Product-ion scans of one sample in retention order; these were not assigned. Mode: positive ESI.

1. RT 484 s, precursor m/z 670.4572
top: 670.4517
mid: 622.0231
low: 97.0746,173.1379,177.1129,184.0706,197.1135,223.0887,233.1732,233.2256,259.1678,261.1443,266.2547,274.1239,291.2217,326.7974,333.1778,339.1596,363.1731,371.2331,389.2430,415.2517,447.2880,451.3051,489.3390,499.8728,516.3514,563.3671,618.3124,621.4073,622.0646,623.0184,667.5485,667.5947,668.2982,668.5726

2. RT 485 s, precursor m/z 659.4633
top: 117.0886,447.2911
high: 175.1287,233.1720,389.2503,445.2634,448.2903,505.3363,563.3718,621.4203
mid: 157.0963,157.1210,175.0381,176.1322,184.0787,249.1502,287.1450,291.1483,291.2168,313.1940,331.2008,337.0967,374.1524,389.2771,390.2551,429.2831,447.7241,471.3316,483.3575,487.3210,506.3263,514.3213,564.2578,600.1395,603.4132,623.4321

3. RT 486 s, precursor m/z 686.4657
top: 279.1202
mid: 219.1741,445.1920
low: 113.0595,145.0915,149.0597,235.1765,278.1337,279.1544,280.0889,280.1369,335.1870,384.3407,443.3423,447.1874,449.2155,501.2405,529.4195,545.4456,683.6003

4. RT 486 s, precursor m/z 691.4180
top: 691.4177
low: 97.1029,108.0160,157.0248,162.9053,169.1618,175.1515,186.0675,219.1727,220.1750,226.1262,269.0196,299.2607,300.2609,309.1324,336.1782,352.1789,406.2444,433.2554,446.1977,446.7180,449.1372,456.3056,496.2820,523.4709,526.3462,535.4697,537.4788,538.4893,539.6780,549.4802,551.2886,552.5166,554.4067,688.5677,689.4519

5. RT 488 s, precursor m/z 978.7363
top: 132.0622
mid: 111.1134,121.0809,165.0645,167.1109,173.0926,225.1201,243.0469,266.9493,281.0731,315.1317,334.8424,350.9773,359.2021,363.9518,364.0842,413.2732,503.2156,513.2491,534.2759,558.3132,578.2684,578.5434,610.9224,723.4744,736.4653,759.5024,793.3220,814.3396,849.0001,941.5360
low: 230.0329,326.9128,546.4565,629.0068,764.6974

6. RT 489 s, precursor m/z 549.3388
top: 439.2361
high: 139.0770,155.1071,158.1198,167.0723,183.0674,184.8938,185.0798,265.0718,281.1646,288.1308,376.1846,437.2137,489.3157,491.3286
mid: 165.0499,167.0505,198.1283,240.1071,247.9973,296.1344,297.1625,306.1559,341.3060,354.8872,376.1180,377.0854,377.1966,379.2198,392.3027,411.9863,437.2470,438.2218,468.3521,500.4291,546.3781

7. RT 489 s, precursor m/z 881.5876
top: 168.0634,184.0353,291.0688
high: 151.0857,249.0607,284.0438,309.0799,327.0817
mid: 97.0228,123.0440,140.0673,142.0225,149.0629,151.0547,152.0836,166.0264,169.0586,193.0900,194.1009,248.0278,266.0403,268.0485,273.0569,291.1593,299.2614,329.2410,387.9131,410.3046,423.1900,477.2541,579.2383,623.4574,639.9403,677.0075,709.4084,820.4412

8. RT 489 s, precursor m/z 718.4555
top: 718.4470
high: 195.0006,658.4271
mid: 95.0851,139.1396,147.1140,162.0750,190.8999,191.1805,219.2063,227.1364,243.1567,251.2302,260.1724,267.0797,288.1494,294.1797,314.2776,316.1624,360.1677,415.2342,415.9763,479.2527,523.4870,546.3065,549.3055,552.3576,575.4993,579.3503,602.3646,659.4297,682.2872
low: 334.1697,353.1829,387.1826,716.4207

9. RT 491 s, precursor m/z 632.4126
top: 632.4094
high: 290.1375,572.3956
mid: 107.0778,179.1052,211.0946,225.0606,266.1338,293.1692,308.1488,460.2607,516.3363,572.3312,573.4001,630.4111
low: 163.0791,174.1219,216.0954,254.1042,268.1491,280.1507,281.1608,286.1971,289.1213,293.0691,294.1786,355.0699,433.2635,441.3057,461.2701,502.2889,515.3105,518.2653,520.2914,549.3358,577.1792

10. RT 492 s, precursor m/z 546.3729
top: 546.3765
high: 543.4272,544.3538
mid: 139.0655,159.1611,183.0638,185.0810,199.0984,201.0780,209.1125,249.0058,329.9523,381.0942,434.2431,543.6057,544.4238
low: 200.1109,213.0825,223.0477,242.8424,271.1838,278.1673,310.8453,315.1685,315.2279,377.1968,378.1881,391.1782,431.0306,441.8061,489.3071,493.4646,494.0367,543.4759

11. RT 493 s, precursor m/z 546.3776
top: 546.3758
high: 183.0677
mid: 165.0559,209.0837,378.1885,544.3608
low: 145.0685,155.0746,167.0758,184.0651,185.0709,221.1451,244.0825,253.0730,274.2295,309.1195,314.1722,316.1832,333.1954,343.1139,349.1986,360.1801,376.1811,377.1797,432.2365,434.2437,434.2727,437.2202,484.9652,486.3742,489.2760,489.3154,493.9456,494.0067,543.4180,544.4224

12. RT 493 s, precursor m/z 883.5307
top: 883.5342
mid: 142.0223,168.0656,184.0352,291.0728,309.0855
low: 130.9155,133.0737,144.0648,151.0906,168.0374,193.0935,220.1829,249.0566,266.0419,284.0577,327.0911,328.0953,330.2285,342.7752,346.2556,410.0180,417.1769,511.1913,547.3727,565.2302,577.5948,584.3868,600.2779,617.5630,663.4154,717.4715,717.5103,769.6091,788.6541,821.5699

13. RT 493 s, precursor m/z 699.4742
top: 699.4719
mid: 162.0511
low: 117.0911,157.1233,173.0737,234.1787,261.1204,270.1474,284.1187,284.9762,301.3055,311.3052,312.1531,315.2754,322.1250,334.1722,344.8742,384.0245,384.9921,405.1826,439.6963,447.2925,505.3408,522.2198,546.4608,549.3268,550.3356,551.3314,560.1134,563.3561,597.4609,600.5464,603.4145,621.3765,621.4849,697.4022

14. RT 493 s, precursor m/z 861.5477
top: 415.1757
high: 471.2393,527.2997
mid: 163.1070,416.1804,472.2355,528.3076,563.2297,581.2289,619.2900,675.3475
low: 219.1781,231.1069,231.1354,267.1162,296.0805,317.1724,323.1840,357.1361,417.1866,420.3360,470.5254,473.2471,474.1742,497.0414,527.2414,534.2181,564.5089,582.2471,583.3608,637.2990,676.3771,693.3824,694.4541,731.4056,787.5197

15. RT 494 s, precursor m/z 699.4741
top: 699.4750
mid: 563.3682
low: 117.0906,157.1216,172.0994,194.9920,209.2336,215.1644,223.0156,233.1767,295.1974,300.2673,310.3028,312.3141,315.1771,339.1286,356.1360,367.1152,380.7235,387.2423,393.2341,393.3039,426.1862,447.3012,448.3044,465.2790,465.3238,523.4657,524.4545,548.3607,562.3746,590.9115,621.4181,658.3102,680.4551,697.7286

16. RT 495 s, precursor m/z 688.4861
top: 447.2887
high: 175.1307,389.2452,505.3362,563.3730,621.4085,679.4609
mid: 99.0441,117.0884,118.0924,157.1005,159.1345,164.0065,186.1342,197.1241,198.1248,227.0828,233.1449,233.1820,242.8476,291.2112,310.1846,313.2257,331.2106,354.9706,371.2375,390.2548,445.2787,513.2885,520.9874,535.5151,549.4824,550.1813,564.3810,622.4094,686.4147

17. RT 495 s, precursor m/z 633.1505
top: 293.1717,633.1479
high: 266.1366
mid: 225.0569,248.1270,267.0027,267.1393,287.0052,329.2495,355.0703,357.0678
low: 95.0859,124.0454,168.0354,181.0434,218.1515,220.0615,237.1469,251.0845,260.2406,265.1584,268.9916,269.0161,280.1606,284.1429,285.0086,292.1549,294.1737,298.1305,309.1107,343.0122,358.0737,460.2500,477.3195,491.3238,631.4001

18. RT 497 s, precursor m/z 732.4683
top: 732.4628
high: 306.1695
mid: 195.0003,672.4495
low: 95.0816,155.0817,184.0790,215.1380,242.1830,248.1677,260.1903,279.1985,289.1425,309.2217,311.1340,324.1585,324.1846,384.1976,391.2158,477.3302,486.2903,501.3070,502.3127,553.9931,560.3046,612.4225,620.3603,623.3191,650.4792,671.4695,672.3696,673.4501,693.8412,697.4561,700.4648,728.4163

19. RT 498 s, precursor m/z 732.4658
top: 732.4667
high: 672.4454
mid: 306.1695,324.1836,612.4259,613.4225,673.4529
low: 155.1478,194.9999,198.9819,207.1322,226.9573,233.1528,251.0519,260.1399,260.1635,261.1667,276.0900,288.1521,293.1830,295.2302,300.0453,307.1618,313.2689,341.2155,364.1697,369.1532,371.1601,385.1681,388.2263,454.2914,498.3576,526.2341,605.3765,699.4785,729.5264

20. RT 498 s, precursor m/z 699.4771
top: 699.4821
mid: 560.3928
low: 115.0738,120.9687,178.0193,206.1393,215.1674,233.1713,247.1478,279.1340,311.2919,356.1924,359.0561,371.1636,377.3251,378.7902,389.2655,394.2873,401.6820,409.2397,429.2708,444.2823,450.2319,524.4745,530.5924,546.4703,550.3497,556.6227,577.5195,603.5197,604.5369,620.4006,643.4105,644.4365,696.5071,697.3479

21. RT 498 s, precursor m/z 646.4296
top: 646.4267
mid: 234.1458,262.1446,280.1546,534.3098,535.3080,586.4055
low: 161.0945,183.0815,190.1764,209.1165,216.1000,239.0907,260.1272,263.1462,280.1133,281.1631,290.1773,301.0422,350.2632,362.1417,364.3555,391.3147,400.2495,409.3382,414.2692,435.2749,439.2650,445.2707,473.2707,474.2920,475.2800,584.4037,587.3991,644.0267,644.4144

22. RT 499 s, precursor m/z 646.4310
top: 646.4326
high: 234.1475,280.1478,586.3995
mid: 95.0733,171.0151,206.1505,216.1029,246.1371,281.1601,422.1561,422.1841,474.2807,534.3012,643.3886,644.4164
low: 122.1044,159.0775,172.0157,189.0891,191.0914,223.0944,225.1151,225.1631,239.2518,245.1369,262.1402,295.1768,297.9053,301.9354,365.3575,377.1544,403.2646,417.9662,445.2402,585.3806

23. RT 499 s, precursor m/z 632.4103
top: 248.1265
high: 205.1204,266.1391,293.1699,632.4189
mid: 108.0935,109.0206,139.0965,143.0695,162.9044,163.1337,175.1296,181.0477,183.0587,191.1436,197.0946,220.1307,221.1397,226.0366,230.1130,249.1137,249.1660,284.1463,288.0026,299.0588,308.1418,357.0760,377.3000,378.1983,396.2743,477.3124,478.3323,491.3387,498.3049,519.2511,543.4723

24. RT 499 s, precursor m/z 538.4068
top: 236.1267
high: 181.1214,208.1313
mid: 190.1217,475.4333
low: 118.0873,123.0781,137.0918,150.1185,163.1088,174.9965,182.1195,183.1250,189.0598,237.1241,237.1664,239.0927,240.1145,245.8915,252.1269,254.1451,282.2917,299.3098,315.2728,420.1241,423.2295,511.0298

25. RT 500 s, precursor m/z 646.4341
top: 646.4312
high: 223.0979,262.1444,644.4091
mid: 118.9932,121.0128,147.0760,180.0921,205.0766,207.1332,223.0588,231.1409,232.1318,234.1511,247.1285,261.1235,278.0742,278.1299,280.1492,296.1469,391.3038,403.2519,407.2190,414.2679,445.2777,456.3291,472.2983,532.2856,533.3067,586.4035,589.3699,644.3500
low: 157.0654,176.1399,277.1484,643.5760

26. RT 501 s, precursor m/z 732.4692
top: 732.4644
mid: 195.0023,500.3078,612.4305,672.4482,673.4545,730.4503
low: 159.1104,178.0864,183.0927,184.0699,242.1491,260.1677,279.1496,287.1105,288.1582,306.1789,307.1465,307.1727,312.1540,325.1742,326.1785,395.3149,415.0163,444.2812,457.3181,497.3199,534.7983,592.5350,619.3765,620.3240,728.5048,728.5840,728.9772,729.5082,730.3660

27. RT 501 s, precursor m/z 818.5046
top: 818.5124
high: 392.2568,758.4903
mid: 150.9708,179.0915,208.1366,229.0493,232.1367,235.1546,240.1725,256.9565,269.1507,285.8093,294.1904,296.2071,332.1753,351.1956,358.2075,362.1911,367.2481,393.2161,447.2742,465.2106,523.4623,560.3920,564.3588,568.3065,578.4745,586.3738,587.4176,590.4373,603.4339,647.4338,667.3794,775.7140,816.5104

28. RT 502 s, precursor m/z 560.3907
top: 560.3873
high: 388.2452,500.3712
mid: 179.0686,197.0795,208.1313,236.1255,254.1387,446.2553,448.2632,501.3788,558.3795
low: 163.1088,169.0846,172.0665,177.0869,181.0870,190.1199,218.1184,234.1155,251.9992,252.1249,253.1089,255.1403,258.1221,276.1145,305.1731,334.1245,336.1368,339.0994,386.2328,391.2140,402.2516,449.2644,451.2377,498.3598

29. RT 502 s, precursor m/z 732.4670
top: 732.4640
mid: 194.9976,288.1535,306.1709,620.3345,672.4380,673.4362,728.5039,728.9939,729.9861
low: 138.0847,147.1222,183.0786,184.0687,187.0574,199.1066,203.1606,211.0655,220.1034,234.1852,260.1498,270.1450,279.1516,333.1852,355.2281,399.2520,419.3119,433.2394,516.2917,553.3937,560.3361,575.5066,613.4133,621.3671,728.4677,729.4990

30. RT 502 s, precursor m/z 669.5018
top: 622.0367
mid: 115.0820,121.0082,140.0660,155.0155,162.9080,175.1474,190.8935,207.1350,216.1332,249.1308,250.9646,280.1498,284.1667,301.2192,305.1418,306.1268,311.0618,311.2985,313.2121,328.1434,335.1994,340.7730,384.7247,393.9684,409.1257,429.2161,465.3194,478.9974,481.1647,501.2929,525.4685,539.9990,574.4816,575.4988,623.0175

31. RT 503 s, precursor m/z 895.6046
top: 168.0651
high: 184.0334,249.0596,291.0739,309.0838,327.0970
mid: 166.0233,193.0977,206.0247,248.0291,250.0668,266.0404,284.0547,328.0989,341.1087
low: 128.0590,142.0242,150.0564,151.0865,156.0399,175.0845,186.0743,194.0995,198.0514,205.9546,231.0497,255.0569,266.0106,273.0591,292.0768,294.1537,308.8927,323.1010,329.1011,349.2299,641.4051

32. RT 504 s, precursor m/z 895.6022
top: 168.0630,291.0732
high: 184.0373,249.0637,266.0415,284.0522,309.0813,327.0956
mid: 126.0538,142.0236,166.0242,193.0940,231.0517,248.0286,273.0599,341.1060,560.3855
low: 98.0552,138.0479,140.0690,150.0590,151.0935,156.0390,169.0645,170.0263,175.0816,186.0727,198.0556,267.0410,268.2568,292.0746,310.0840,323.0980,328.0958,333.9422,341.0692

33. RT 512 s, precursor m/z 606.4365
top: 276.1589
high: 217.1213,258.1458,322.1623,336.1813,434.2942
mid: 149.0997,171.1193,218.1294,219.1296,230.1523,234.1515,235.1298,245.1183,277.1713,304.1395,364.1754,382.1828,435.2849,606.4410
low: 121.0950,133.0971,152.0125,153.0523,161.0903,190.1172,191.1248,199.1074,214.1467,221.1181,236.9897,250.1856,258.2064,296.1637,337.1751,494.2980

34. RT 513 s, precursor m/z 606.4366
top: 276.1573
high: 217.1206,235.1308,258.1472,322.1647,336.1809,364.1787,434.2921,606.4308
mid: 149.0964,188.1453,189.1253,190.1181,217.1427,230.1504,234.1476,236.1380,259.1519,277.1562,294.1716,295.1488,305.1557,323.1641,337.1537,337.1779,382.1830,435.2946,448.3075,494.2932,494.3578
low: 129.0704,145.0832,207.1432,295.1999,304.1460,494.2744

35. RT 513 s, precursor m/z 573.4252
top: 573.4241
high: 177.0882
mid: 223.1344,247.1064,248.0865,266.1471,427.2988
low: 115.0367,159.1163,177.0645,179.1082,206.9231,213.2562,215.1483,233.1560,249.0790,251.0886,267.1609,295.1859,299.0023,302.9401,306.2109,316.2234,331.2337,337.2390,338.2435,349.1805,359.2434,360.2247,377.2375,399.2766,441.2298,443.2748,455.3440,461.2953,465.2506

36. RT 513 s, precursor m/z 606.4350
top: 276.1600
high: 217.1226,235.1330,258.1476,322.1640,336.1829,434.2897,606.4347
mid: 190.1198,277.1616,304.1567,323.1705,337.1850,364.1744,382.1819,435.2961,494.3178
low: 121.0947,171.1148,207.1384,216.1475,218.1254,236.1433,259.1509,294.1707,324.1683,406.2847,449.3012,495.3298,604.4237

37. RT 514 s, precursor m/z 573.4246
top: 573.4230
high: 177.0895,193.1183,359.2280
mid: 162.9008,173.1017,193.0911,194.0825,194.1124,223.1122,224.1068,237.0774,247.0973,248.0885,255.1564,284.8133,309.2021,321.1933,331.2228,332.2324,338.2284,349.1661,353.2668,367.2473,378.2422,459.9629,460.2660,462.2979,490.0064,570.4706
low: 191.0981,247.1333,360.2526,461.3011,515.3922,516.1212

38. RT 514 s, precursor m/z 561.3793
top: 561.3809
high: 237.1103
mid: 173.0783,209.1180,215.0554,513.3475
low: 190.0891,190.1135,197.0835,241.0776,252.1622,254.1315,299.1312,305.1377,335.1087,353.2000,354.3118,389.1642,447.2980,449.2547,501.9655,517.1478,519.6702,543.1615,546.3082,558.4530,558.5012,559.3616

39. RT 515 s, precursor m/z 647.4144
top: 645.4883,647.4156
high: 281.1334
mid: 161.0951,161.1372,163.1609,216.1428,221.1117,235.1302,236.1294,254.1445,263.1220,280.1869,316.2010,319.1164,400.2383,475.1977,475.2655,493.4119,557.0440,571.9869,589.3122
low: 158.1526,162.9006,185.1404,196.1197,281.1014,297.1925,324.1437,331.1758,444.3201,477.1577,536.3264,587.3905,587.4262,588.3903

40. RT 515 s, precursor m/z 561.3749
top: 561.3765
mid: 173.0807,209.1218,237.1124,242.0679,339.1475,559.3962
low: 110.0677,153.8896,184.1190,217.1195,236.9707,238.1143,238.9785,263.1130,276.1301,289.1922,324.8055,362.2072,362.2369,377.1639,425.2620,479.0889,489.3806,495.3296,551.5004,559.5052

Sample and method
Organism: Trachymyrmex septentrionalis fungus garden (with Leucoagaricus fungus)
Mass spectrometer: maXis
Study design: Fungus gardens of the ant Trachymyrmex septentrionalis were collected from colonies at several sites and extracted with dichloromethane-methanol. The study is a survey of fungus garden chemistry by LC-MS/MS, with solvent blanks and standard mixes as controls.
Setting: North Carolina (colony collection site)
Health: healthy
Latitude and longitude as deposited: 34.41 N, 78.98 W
Material: fungus garden
Extract: dichloromethane-methanol 2:1
Method: UPLC C18 reversed phase, maXis Q-TOF, ESI positive
Project: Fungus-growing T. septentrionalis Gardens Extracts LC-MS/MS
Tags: Trachymyrmex septentrionalis
